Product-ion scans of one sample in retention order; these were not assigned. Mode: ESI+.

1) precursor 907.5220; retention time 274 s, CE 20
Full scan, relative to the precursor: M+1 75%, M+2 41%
569.2023	100
629.2225	86
570.2050	51
630.2233	45
597.1973	33
907.5194	30
631.2224	20
571.2073	20
628.2188	18
598.2016	17
541.2071	8
599.2073	5
542.2153	4
601.2128	4

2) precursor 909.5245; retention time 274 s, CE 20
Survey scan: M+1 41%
570.2080	100
630.2247	88
569.2012	74
629.2229	68
571.2068	49
631.2259	43
598.2006	35
597.1956	31
909.5260	23
599.1975	16
907.5131	14
628.2217	12
597.2175	10
572.2166	9

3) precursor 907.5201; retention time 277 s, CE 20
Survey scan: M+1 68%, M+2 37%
569.2032	100
570.2003	42
629.2263	41
571.2056	26
629.1970	26
601.2186	25
630.2189	25
631.2191	23
628.2177	21
629.2501	21
597.1714	16
597.1971	15
570.2247	15
630.7533	11

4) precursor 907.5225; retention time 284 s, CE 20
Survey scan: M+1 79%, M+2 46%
629.2206	100
569.2029	78
630.2225	48
628.2138	38
570.2069	27
541.2120	18
571.2134	12
907.5185	11
631.2357	10
571.1842	10
631.2100	9
630.2541	9
880.5269	8
601.2360	7

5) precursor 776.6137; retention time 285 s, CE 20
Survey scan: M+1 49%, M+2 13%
664.6216	100
665.6246	48
666.6309	11
298.2703	8
280.2613	8
646.6118	5
262.2601	3
262.2492	3
184.0751	2
647.6187	2
647.5786	2
667.6323	1
263.2378	1
384.3845	1

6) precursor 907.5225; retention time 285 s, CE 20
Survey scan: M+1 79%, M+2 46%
629.2208	100
569.1978	71
630.2222	49
570.2035	44
628.2123	42
907.5191	20
631.2244	17
541.2081	12
571.1882	8
571.2116	8
879.5109	6
600.2132	6
601.2355	6
542.2075	6

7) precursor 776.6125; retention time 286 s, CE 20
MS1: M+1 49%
664.6221	100
665.6254	48
666.6269	11
280.2645	6
262.2520	5
298.2682	5
646.6143	4
184.0733	4
298.2818	2
299.2696	2
263.2408	2
384.3817	2
647.6152	2
280.2499	2

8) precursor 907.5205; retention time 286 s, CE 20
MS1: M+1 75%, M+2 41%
629.2254	100
569.1999	79
630.2192	51
628.2119	41
570.2076	37
907.5138	24
631.2242	23
571.2025	18
541.2101	18
570.1835	13
819.4970	11
601.2294	11
628.2390	10
542.2134	9

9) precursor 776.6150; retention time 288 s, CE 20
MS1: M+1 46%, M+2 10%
664.6229	100
665.6241	45
280.2602	7
666.6194	7
666.6500	5
184.0730	5
298.2687	5
647.5981	5
262.2490	4
646.6241	3
263.2419	3
298.2837	3
602.6022	2
299.2757	2

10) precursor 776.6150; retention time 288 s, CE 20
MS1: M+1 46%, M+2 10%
664.6210	100
665.6240	53
280.2625	13
184.0694	11
298.2747	8
666.6362	6
262.2533	5
646.6217	5
184.0811	4
647.6112	4
245.2291	3
666.6064	2
665.8630	2
280.2789	2

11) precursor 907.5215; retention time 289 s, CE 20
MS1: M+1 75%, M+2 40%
629.2253	100
569.2010	58
628.2090	37
570.2084	35
630.2346	34
541.1880	26
630.2031	15
631.2317	14
601.2343	10
571.2008	9
569.1695	9
880.5136	7
597.1894	7
887.5644	5

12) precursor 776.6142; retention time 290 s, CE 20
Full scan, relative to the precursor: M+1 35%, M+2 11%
665.6264	100
664.6068	84
664.6316	82
184.0762	71
666.6294	22
262.2506	9
298.2743	7
759.5583	7
647.6320	6
280.2620	5
189.0735	5
441.2496	5
646.6532	4
697.3312	4

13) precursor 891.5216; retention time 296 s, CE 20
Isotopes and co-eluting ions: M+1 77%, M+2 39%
555.2244	100
615.2399	87
616.2402	57
556.2253	48
891.5225	34
614.2473	22
614.2196	20
557.2232	16
617.2470	15
584.2192	12
583.2288	12
831.4924	7
585.2135	6
582.2188	5

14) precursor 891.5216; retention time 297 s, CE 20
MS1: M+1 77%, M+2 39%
555.2231	100
615.2416	98
614.2336	60
556.2267	51
616.2415	50
891.5234	39
583.2225	28
557.2280	24
617.2478	15
584.2369	7
583.1945	7
539.2257	5
481.2073	5
585.2060	5

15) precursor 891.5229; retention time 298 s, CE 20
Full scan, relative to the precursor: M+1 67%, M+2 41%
615.2413	100
555.2265	83
614.2377	54
616.2442	51
556.2232	29
891.5269	28
583.2087	20
617.2457	13
557.2250	12
584.2148	7
584.2411	5
585.2217	3
481.1827	3
482.1787	2

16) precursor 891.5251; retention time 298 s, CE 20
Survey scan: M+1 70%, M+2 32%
555.2220	100
615.2418	93
614.2393	70
616.2483	57
556.2288	50
891.5289	38
557.2238	29
583.2167	26
617.2387	18
584.2159	13
481.1872	9
585.2222	5
586.2237	3
483.1922	3

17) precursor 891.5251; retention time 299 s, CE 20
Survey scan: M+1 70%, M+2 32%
615.2377	100
555.2213	76
614.2395	64
556.2282	43
616.2323	23
616.2554	21
583.2210	18
617.2530	14
557.2282	14
556.1829	11
617.2227	9
584.2287	5
584.2048	5
481.1902	4

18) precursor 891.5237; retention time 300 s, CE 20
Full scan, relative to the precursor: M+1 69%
555.2205	100
614.2394	68
615.2518	67
616.2459	54
615.2275	45
556.2272	30
891.5255	28
583.2176	16
557.2137	12
617.2355	10
584.2250	6
557.2469	4
498.4296	4
617.2583	4

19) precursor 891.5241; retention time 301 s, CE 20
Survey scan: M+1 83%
615.2368	100
555.2275	99
614.2379	64
616.2401	47
555.2004	33
556.2100	31
584.2287	26
583.2038	19
617.2434	16
620.0806	13
891.5148	11
544.7296	10
582.2208	10
554.2189	10

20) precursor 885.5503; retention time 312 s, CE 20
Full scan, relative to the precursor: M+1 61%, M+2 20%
607.2534	100
885.5479	94
547.2309	81
608.2595	51
548.2391	30
579.2545	13
606.2457	11
857.5508	9
580.2563	5
858.5594	5
609.2784	4
609.2504	4
606.2670	3
574.2082	3

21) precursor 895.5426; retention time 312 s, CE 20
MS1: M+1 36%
556.2244	100
616.2447	97
615.2425	79
555.2237	75
557.2238	52
617.2426	44
895.5415	33
584.2213	23
614.2371	22
583.2166	19
558.2247	16
618.2477	14
585.2221	14
893.5410	10

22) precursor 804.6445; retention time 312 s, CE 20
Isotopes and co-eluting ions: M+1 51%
692.6521	100
693.6583	50
694.6584	9
298.2744	5
280.2601	4
262.2484	4
280.2747	4
693.8373	3
674.6576	2
675.6680	2
263.2435	1
692.5114	1
281.2769	1
674.6210	1

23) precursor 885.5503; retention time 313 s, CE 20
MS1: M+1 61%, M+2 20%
607.2549	100
885.5451	73
547.2353	62
608.2515	35
548.2339	25
606.2435	15
549.2474	10
579.2526	9
548.2010	6
609.2393	6
608.2864	5
579.2844	3
857.5590	3
579.2355	3

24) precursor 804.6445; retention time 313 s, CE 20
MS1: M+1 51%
692.6519	100
693.6588	45
694.6707	15
693.6236	11
280.2729	8
298.2806	7
262.2545	5
694.6297	4
674.6340	4
695.6590	3
263.2351	3
280.2538	3
201.1395	2
184.0720	2

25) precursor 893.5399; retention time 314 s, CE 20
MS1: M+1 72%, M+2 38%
555.2225	100
615.2420	89
616.2434	50
556.2252	49
614.2354	39
893.5406	38
583.2180	25
557.2242	24
617.2432	19
584.2208	13
585.2214	6
481.1868	4
582.2090	3
558.2271	3

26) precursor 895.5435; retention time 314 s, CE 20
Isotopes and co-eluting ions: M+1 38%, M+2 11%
556.2244	100
616.2429	95
615.2414	78
555.2230	74
557.2249	56
617.2427	48
895.5411	33
584.2194	25
614.2355	21
583.2158	21
558.2236	16
618.2464	14
585.2189	14
893.5396	11

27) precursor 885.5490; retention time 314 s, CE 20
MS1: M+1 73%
607.2613	100
885.5469	90
547.2299	72
606.2425	21
548.2567	18
548.2306	16
306.7000	16
548.1949	11
608.2457	10
858.5411	9
608.2761	9
857.5426	8
858.5696	8
609.2698	7

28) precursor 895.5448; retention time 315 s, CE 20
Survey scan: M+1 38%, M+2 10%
556.2252	100
616.2452	98
615.2418	83
555.2228	81
557.2259	55
617.2441	49
895.5425	34
584.2192	28
614.2367	22
583.2173	21
558.2270	17
585.2186	16
618.2462	14
893.5430	12

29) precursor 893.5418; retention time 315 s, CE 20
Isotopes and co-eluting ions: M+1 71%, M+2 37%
555.2220	100
615.2416	94
556.2243	52
616.2438	51
893.5404	46
614.2354	45
583.2170	25
557.2245	22
617.2452	20
584.2200	13
585.2164	6
481.1854	5
582.2120	3
558.2270	3

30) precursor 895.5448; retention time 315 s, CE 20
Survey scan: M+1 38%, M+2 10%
556.2252	100
616.2437	96
615.2416	82
555.2224	76
557.2233	57
617.2431	47
895.5428	36
584.2186	26
614.2351	24
583.2182	20
558.2253	16
618.2451	15
585.2175	13
893.5410	12

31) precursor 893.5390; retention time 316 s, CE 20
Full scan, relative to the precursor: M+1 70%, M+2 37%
555.2221	100
615.2421	96
616.2433	52
556.2248	51
614.2360	48
893.5387	41
583.2170	26
557.2235	21
617.2429	21
584.2202	14
585.2203	6
481.1856	5
558.2255	3
482.1869	3

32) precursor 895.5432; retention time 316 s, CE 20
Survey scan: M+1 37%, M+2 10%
556.2249	100
616.2436	95
615.2415	79
555.2225	76
557.2246	56
617.2432	49
895.5422	36
584.2200	26
614.2361	24
583.2170	19
558.2248	17
618.2440	14
893.5370	13
585.2188	12

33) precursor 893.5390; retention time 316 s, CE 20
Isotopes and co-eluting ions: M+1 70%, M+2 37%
555.2220	100
615.2419	99
616.2424	54
614.2356	51
556.2253	49
893.5389	46
583.2171	25
557.2242	23
617.2430	20
584.2192	13
585.2180	6
481.1865	5
582.2076	3
482.1900	3

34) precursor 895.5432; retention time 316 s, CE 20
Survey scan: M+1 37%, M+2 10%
556.2252	100
616.2422	97
615.2423	79
555.2227	70
557.2231	53
617.2434	49
895.5425	35
584.2191	25
614.2378	23
583.2175	22
558.2251	15
618.2439	15
585.2170	14
893.5406	12

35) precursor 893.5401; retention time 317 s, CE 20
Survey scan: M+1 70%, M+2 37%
555.2220	100
615.2411	99
614.2354	53
616.2436	50
556.2256	48
893.5393	41
583.2173	24
557.2255	22
617.2441	20
584.2202	12
481.1877	6
585.2187	6
482.1899	3
582.2090	3

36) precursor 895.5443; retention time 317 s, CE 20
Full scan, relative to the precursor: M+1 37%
616.2435	100
556.2257	98
615.2425	85
555.2227	77
557.2234	56
617.2438	51
895.5442	35
584.2197	26
614.2352	23
583.2165	19
558.2250	17
585.2199	16
618.2452	16
893.5381	13

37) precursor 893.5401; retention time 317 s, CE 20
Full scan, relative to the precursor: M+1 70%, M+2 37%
555.2230	100
615.2425	98
614.2372	56
616.2433	53
556.2262	52
893.5401	43
583.2184	26
557.2254	23
617.2439	21
584.2220	13
585.2201	6
481.1860	6
482.1891	3
582.2088	3

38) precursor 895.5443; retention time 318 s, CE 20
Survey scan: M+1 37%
616.2437	100
556.2240	93
615.2403	83
555.2227	73
557.2244	52
617.2433	48
895.5416	34
614.2357	23
584.2187	23
583.2164	18
558.2228	15
618.2437	14
585.2215	14
893.5385	13

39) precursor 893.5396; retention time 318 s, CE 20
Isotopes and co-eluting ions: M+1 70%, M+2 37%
555.2225	100
615.2429	100
614.2368	55
616.2438	53
556.2261	49
893.5397	46
583.2181	24
557.2245	24
617.2431	22
584.2213	13
481.1866	6
585.2194	5
582.2112	3
482.1899	3

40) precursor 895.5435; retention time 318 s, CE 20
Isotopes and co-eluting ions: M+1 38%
616.2425	100
556.2249	88
615.2404	78
555.2219	71
557.2240	51
617.2441	48
895.5400	35
584.2191	25
614.2358	22
583.2164	19
618.2428	15
558.2258	14
585.2188	13
893.5373	12

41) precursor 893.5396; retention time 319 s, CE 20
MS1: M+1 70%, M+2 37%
615.2419	100
555.2228	97
614.2349	57
616.2437	51
556.2252	47
893.5389	44
583.2178	24
557.2239	22
617.2423	21
584.2192	13
585.2198	6
481.1869	6
582.2081	3
482.1921	3

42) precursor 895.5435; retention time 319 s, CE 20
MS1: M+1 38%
616.2442	100
556.2252	93
615.2405	86
555.2218	73
557.2234	55
617.2441	48
895.5425	36
584.2197	27
614.2344	23
583.2169	20
558.2277	15
585.2189	13
893.5417	12
618.2452	12

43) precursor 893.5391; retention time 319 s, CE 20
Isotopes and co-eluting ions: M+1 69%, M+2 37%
615.2404	100
555.2219	97
614.2355	60
616.2424	55
556.2252	50
893.5370	47
583.2159	25
557.2239	24
617.2419	20
584.2180	14
585.2194	6
481.1881	5
482.1896	4
582.2113	3

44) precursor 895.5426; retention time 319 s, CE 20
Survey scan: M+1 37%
616.2424	100
556.2245	95
615.2397	86
555.2210	75
557.2224	55
617.2425	51
895.5431	36
584.2188	26
614.2346	23
583.2147	19
585.2177	14
558.2264	14
893.5344	13
618.2437	11

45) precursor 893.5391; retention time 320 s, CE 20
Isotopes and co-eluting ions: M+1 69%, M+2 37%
555.2209	100
615.2407	100
614.2353	55
616.2429	55
893.5381	53
556.2244	50
583.2153	26
557.2243	23
617.2424	23
584.2166	14
481.1811	6
585.2217	6
482.1918	4
582.2092	3

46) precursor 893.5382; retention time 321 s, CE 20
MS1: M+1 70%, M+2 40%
615.2415	100
555.2215	95
614.2337	56
556.2241	52
616.2422	51
893.5398	46
583.2176	28
557.2234	21
617.2420	20
584.2196	15
585.2148	5
582.2059	4
482.1925	3
481.1799	2

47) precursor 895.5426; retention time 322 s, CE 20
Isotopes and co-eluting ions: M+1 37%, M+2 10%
616.2437	100
556.2225	85
615.2393	73
555.2230	66
557.2264	51
617.2423	40
895.5398	32
614.2371	18
584.2180	17
583.2204	11
558.2231	10
618.2433	10
893.5438	9
585.2182	8

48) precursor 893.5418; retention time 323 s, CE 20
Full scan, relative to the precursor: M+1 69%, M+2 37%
615.2427	100
555.2224	96
556.2258	53
616.2442	44
893.5340	42
614.2460	29
557.2246	24
583.2204	21
617.2406	20
614.2194	20
584.2197	14
585.2125	8
481.1966	3
558.2035	2

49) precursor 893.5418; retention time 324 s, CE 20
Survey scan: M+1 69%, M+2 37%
555.2206	100
615.2433	83
616.2457	53
556.2275	45
614.2377	40
893.5418	40
583.2190	22
557.2236	16
584.2222	11
617.2345	10
617.2580	8
556.1920	6
557.2440	6
585.2256	5

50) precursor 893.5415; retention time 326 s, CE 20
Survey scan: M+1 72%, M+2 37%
555.2236	100
615.2440	92
556.2305	56
616.2444	45
614.2422	37
583.2233	29
893.5322	24
557.2240	22
617.2414	12
584.2096	9
585.2136	5
835.4963	4
615.1892	4
584.2450	4

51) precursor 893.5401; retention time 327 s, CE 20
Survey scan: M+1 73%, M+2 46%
555.2261	100
615.2361	88
556.2267	73
614.2390	49
616.2540	48
893.5421	45
615.2635	31
616.2323	28
557.2272	19
617.2448	15
584.2358	11
583.2274	10
584.2111	6
614.1747	6

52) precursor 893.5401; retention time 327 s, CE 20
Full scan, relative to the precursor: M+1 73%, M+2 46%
555.2238	100
615.2419	73
556.2231	55
616.2443	44
614.2348	36
893.5504	33
583.2227	20
614.2135	10
557.2218	10
617.2298	10
584.2244	8
617.2653	8
558.1927	5
555.4635	3

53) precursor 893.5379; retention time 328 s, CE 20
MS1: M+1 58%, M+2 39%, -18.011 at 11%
555.2267	100
615.2431	99
616.2482	60
556.2279	43
614.2381	33
555.2515	24
893.5503	19
583.2086	15
557.2365	9
617.2552	9
615.1110	7
584.2003	7
614.1933	6
163.9639	6

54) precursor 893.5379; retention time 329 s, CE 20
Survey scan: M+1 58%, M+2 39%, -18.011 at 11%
555.2217	100
615.2427	94
893.5361	45
556.2260	42
616.2515	35
557.2304	23
617.2414	19
616.2275	15
583.2198	15
481.1768	14
614.2537	11
614.2228	10
557.2043	10
584.2145	10

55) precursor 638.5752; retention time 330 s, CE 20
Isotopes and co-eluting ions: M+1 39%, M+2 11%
313.2705	100
365.3079	64
603.5323	55
123.1132	28
365.2871	24
339.2693	24
604.5269	18
366.3086	16
314.2778	15
340.2903	11
161.1284	11
312.9696	10
604.5516	9
109.0989	9

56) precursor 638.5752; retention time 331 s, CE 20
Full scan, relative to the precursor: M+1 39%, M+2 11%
313.2731	100
365.3061	54
603.5240	32
339.2848	23
314.2779	21
365.2912	14
603.5627	14
366.3081	13
109.0996	11
604.5281	8
620.5966	8
165.1568	7
123.1153	7
604.5499	5

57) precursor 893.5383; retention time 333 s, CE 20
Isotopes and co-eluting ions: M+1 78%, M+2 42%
614.2355	100
615.2402	95
555.2214	77
616.2378	55
556.2257	41
893.5372	20
557.2209	17
617.2360	7
481.1804	6
482.1813	4
617.2656	3
587.2433	3
583.2117	3
555.1605	2

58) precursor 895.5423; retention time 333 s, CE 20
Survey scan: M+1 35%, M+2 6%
615.2384	100
616.2412	90
556.2239	68
614.2365	56
555.2224	54
557.2237	43
617.2408	34
895.5350	12
618.2465	11
481.1876	7
558.2291	6
893.5496	5
482.1777	4
558.2062	3

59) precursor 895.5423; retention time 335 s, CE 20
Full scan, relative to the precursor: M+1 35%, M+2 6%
615.2360	100
616.2386	79
556.2234	54
614.2347	49
555.2219	44
557.2227	30
617.2423	28
895.5306	13
618.2507	8
558.2300	7
555.1842	4
893.5270	4
482.1871	4
483.1897	4

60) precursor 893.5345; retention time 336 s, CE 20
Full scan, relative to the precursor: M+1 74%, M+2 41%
614.2336	100
615.2386	91
555.2207	64
616.2374	48
556.2261	33
893.5326	22
617.2378	14
557.2202	13
481.1839	9
583.2189	2
482.1966	2
582.2036	2
587.2531	2
584.2103	1

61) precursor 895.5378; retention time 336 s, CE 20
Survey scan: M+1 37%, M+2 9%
615.2368	100
616.2371	84
556.2229	54
614.2336	46
555.2217	44
617.2385	36
557.2212	31
895.5370	12
482.1884	6
558.2192	5
481.1869	5
893.5383	4
618.2514	4
618.2205	4

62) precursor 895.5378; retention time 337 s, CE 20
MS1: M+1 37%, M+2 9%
615.2396	100
616.2390	78
556.2220	57
614.2347	47
555.2199	45
617.2380	31
557.2201	28
618.2496	9
558.2271	6
481.1870	5
482.1906	5
893.5397	4
483.1850	4
583.2108	2

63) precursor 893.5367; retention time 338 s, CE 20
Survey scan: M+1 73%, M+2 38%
614.2360	100
615.2386	97
555.2225	67
616.2401	46
556.2229	35
893.5350	17
617.2374	16
557.2264	15
481.1838	4
583.2145	2
483.1839	2
481.2031	2
587.2519	2
582.2134	2

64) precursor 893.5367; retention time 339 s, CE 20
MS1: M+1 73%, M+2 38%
614.2299	100
615.2381	89
555.2233	49
616.2427	39
556.2279	29
893.5294	23
555.2023	21
557.2209	12
617.2338	8
481.1832	7
617.2582	4
583.2176	3
558.2191	1
482.2063	1

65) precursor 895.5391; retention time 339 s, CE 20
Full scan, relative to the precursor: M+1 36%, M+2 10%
615.2386	100
616.2372	88
556.2247	53
555.2254	50
614.2338	40
617.2372	39
557.2255	31
895.5374	14
558.2184	8
481.1748	7
618.2481	6
893.5357	6
482.1928	5
584.2308	4

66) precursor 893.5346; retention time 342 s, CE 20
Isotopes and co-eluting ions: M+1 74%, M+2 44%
555.2249	100
614.2303	85
615.2439	69
556.2127	41
616.2495	30
893.5361	22
617.2411	21
616.2221	17
557.2379	16
584.2125	10
556.2488	9
583.2142	8
555.1613	8
615.3960	7

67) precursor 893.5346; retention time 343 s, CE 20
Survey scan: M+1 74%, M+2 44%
615.2405	100
555.2239	83
614.2368	51
616.2402	40
556.2264	30
893.5427	28
481.1890	11
557.2260	11
617.2266	10
583.2138	9
556.1979	8
622.7880	8
584.2207	7
587.2597	7

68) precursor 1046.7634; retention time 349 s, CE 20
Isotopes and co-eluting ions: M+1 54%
425.3961	100
337.2720	71
687.6218	69
688.6223	29
426.4023	26
705.6342	10
163.0683	9
263.2437	9
338.2745	8
689.6533	6
851.7018	6
706.6409	4
1046.7659	3
245.2215	3

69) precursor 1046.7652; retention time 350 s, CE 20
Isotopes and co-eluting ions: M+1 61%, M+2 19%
687.6304	100
337.2706	88
425.3948	86
688.6293	46
425.4090	30
263.2377	16
426.3921	16
338.2805	12
689.6282	8
426.4125	8
339.2726	7
705.6517	7
706.6338	6
163.0615	4

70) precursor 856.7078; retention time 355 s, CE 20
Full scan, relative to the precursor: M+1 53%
397.3847	100
407.2752	74
371.2589	50
389.2713	41
676.6674	39
676.6293	38
353.2465	36
694.6538	28
425.3008	27
398.3885	25
694.6913	24
695.6670	23
389.2577	21
343.2674	21

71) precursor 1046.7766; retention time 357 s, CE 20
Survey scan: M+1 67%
415.2711	100
239.2372	49
1046.7728	24
416.2753	17
240.2420	12
337.2733	11
615.5029	10
397.2465	8
335.2568	7
598.4902	6
416.2556	5
335.2706	5
439.2669	5
397.2648	4

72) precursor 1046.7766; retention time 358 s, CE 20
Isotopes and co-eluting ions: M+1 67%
415.2692	100
239.2390	37
397.2538	37
335.2621	23
615.4869	20
416.2706	19
239.2288	19
337.2707	18
1046.7781	14
313.2653	9
439.2645	9
237.2235	8
421.2561	7
355.2174	7

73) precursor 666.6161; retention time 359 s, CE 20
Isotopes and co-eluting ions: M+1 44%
341.3053	100
365.3024	81
631.5665	75
648.6287	57
341.2892	38
632.5819	31
262.2497	25
298.2709	22
366.3047	21
313.2738	20
649.6368	18
313.2534	16
151.1417	16
280.2624	15

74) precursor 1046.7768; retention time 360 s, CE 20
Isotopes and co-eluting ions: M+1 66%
415.2625	100
415.2808	93
335.2562	56
439.2645	48
239.2326	45
403.2488	38
313.2665	36
123.1145	35
337.2754	25
335.2703	23
416.2789	23
437.2485	22
121.1024	21
397.2640	21

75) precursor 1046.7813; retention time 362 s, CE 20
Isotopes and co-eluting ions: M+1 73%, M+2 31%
415.2595	100
1046.7838	92
576.5312	67
313.2734	66
239.2365	42
415.2739	37
261.2197	24
335.2595	22
439.2678	21
240.2418	21
337.2782	21
289.2048	20
123.1200	18
337.2474	18

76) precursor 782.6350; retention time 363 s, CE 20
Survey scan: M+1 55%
151.0770	100
184.0717	70
121.1028	46
149.1346	42
203.1804	34
151.0699	33
163.1512	31
159.1148	31
123.1189	30
119.0873	26
191.1123	23
313.3000	20
109.1078	20
133.1034	19

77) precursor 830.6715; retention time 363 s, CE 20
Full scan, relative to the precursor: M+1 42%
688.6281	100
401.2896	37
689.6318	32
687.6251	26
239.2361	11
383.2730	10
395.3686	9
127.0403	7
690.6293	5
109.1026	5
240.2375	4
402.2860	4
402.3034	4
396.3665	3

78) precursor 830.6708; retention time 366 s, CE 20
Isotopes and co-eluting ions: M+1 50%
688.6286	100
689.6307	26
401.2880	25
687.6303	24
402.2900	13
127.0388	9
383.2810	8
239.2416	6
395.3634	5
123.1183	4
127.0467	3
139.1430	3
688.5245	3
690.6263	2

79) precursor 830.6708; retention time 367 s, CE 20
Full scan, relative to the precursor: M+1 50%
688.6276	100
689.6310	47
687.6344	29
401.2923	18
401.2764	16
687.5996	14
402.2828	10
127.0413	8
239.2352	5
257.2486	5
402.3076	4
123.1199	4
690.6465	3
398.3834	3

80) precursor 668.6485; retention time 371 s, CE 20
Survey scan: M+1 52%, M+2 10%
650.6343	100
300.2922	72
651.6469	66
668.6417	61
282.2784	41
265.2581	33
282.2901	29
264.2646	28
318.3016	27
111.0457	21
652.6394	21
440.4027	19
632.6176	19
283.2715	11

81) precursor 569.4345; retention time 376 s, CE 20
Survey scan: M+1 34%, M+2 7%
175.1370	100
147.1211	65
157.1035	41
569.4326	41
133.1055	37
177.1654	37
107.0837	32
165.1274	31
388.3083	28
119.0856	28
279.1990	26
183.1105	24
197.1138	20
171.1162	19

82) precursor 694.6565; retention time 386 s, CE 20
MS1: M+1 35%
676.6628	100
341.3032	63
393.3343	45
677.6721	29
659.5861	27
280.2588	23
659.6196	21
298.2731	19
394.3360	16
660.5977	16
149.1263	14
342.3094	12
262.2554	9
396.4256	8

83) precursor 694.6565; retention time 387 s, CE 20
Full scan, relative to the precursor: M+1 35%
676.6588	100
341.3091	80
393.3435	43
659.6021	41
281.2673	41
678.6480	39
660.6064	37
393.3243	27
677.6526	21
280.2691	17
394.3286	17
341.2844	15
298.2742	15
661.5760	14

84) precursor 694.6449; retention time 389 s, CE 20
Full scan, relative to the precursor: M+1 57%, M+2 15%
109.0917	100
659.6094	92
676.6729	68
341.2957	60
341.3168	60
660.6061	51
394.3389	50
393.3409	46
365.2817	41
393.3207	39
677.6457	38
281.2571	36
280.2598	36
369.3257	35

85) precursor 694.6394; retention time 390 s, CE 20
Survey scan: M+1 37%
659.5973	100
365.3045	60
341.3062	54
676.6608	33
393.3452	29
369.3318	25
342.3089	22
157.8791	21
262.2448	13
595.4684	10
394.3420	10
661.5953	9
313.2161	9
107.0876	8

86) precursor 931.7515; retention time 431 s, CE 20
624.2461	100
789.6206	83
598.7188	81
787.4723	79
652.3218	75
574.7631	74
363.3281	62
393.7004	62
469.6993	55
557.2123	45
606.7380	45
652.7621	45
897.1469	45
318.7613	43

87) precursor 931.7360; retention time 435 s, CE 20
127.0421	100
608.2314	98
607.2513	85
477.2483	69
109.1044	63
734.8959	63
200.7737	48
606.7432	48
585.2083	44
763.8568	44
593.2429	40
490.8687	38
596.2321	38
911.9850	38

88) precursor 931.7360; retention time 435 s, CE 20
774.3575	100
903.0623	66
622.7433	61
147.1173	59
544.1846	54
594.2267	41
623.2521	41
792.4421	39
728.6826	37
555.2787	34
578.2302	34
637.2256	30
792.4012	30
149.1305	28

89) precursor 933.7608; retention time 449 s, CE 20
624.7354	100
636.2429	32
595.2230	31
623.7272	30
127.0048	27
595.4559	23
520.4544	20
599.2137	20

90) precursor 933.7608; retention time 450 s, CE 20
538.4456	100
532.1475	79
109.0902	30
595.4692	22
149.1338	20
227.1756	19

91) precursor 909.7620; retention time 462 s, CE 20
909.7537	100
570.1991	80
631.2374	80
603.2750	74
130.1326	72
555.2206	64
521.7426	50
631.1907	50
235.1708	48
773.3939	44
415.3203	40
569.2027	40
598.1913	36
599.1451	36

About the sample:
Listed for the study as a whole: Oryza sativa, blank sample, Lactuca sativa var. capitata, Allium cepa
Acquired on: Waters Xevo G2 Q-Tof
Sample: organism: Lagenaria siceraria; tissue: leaf, stem; growth med: soil (promix and vermiculite)
Project: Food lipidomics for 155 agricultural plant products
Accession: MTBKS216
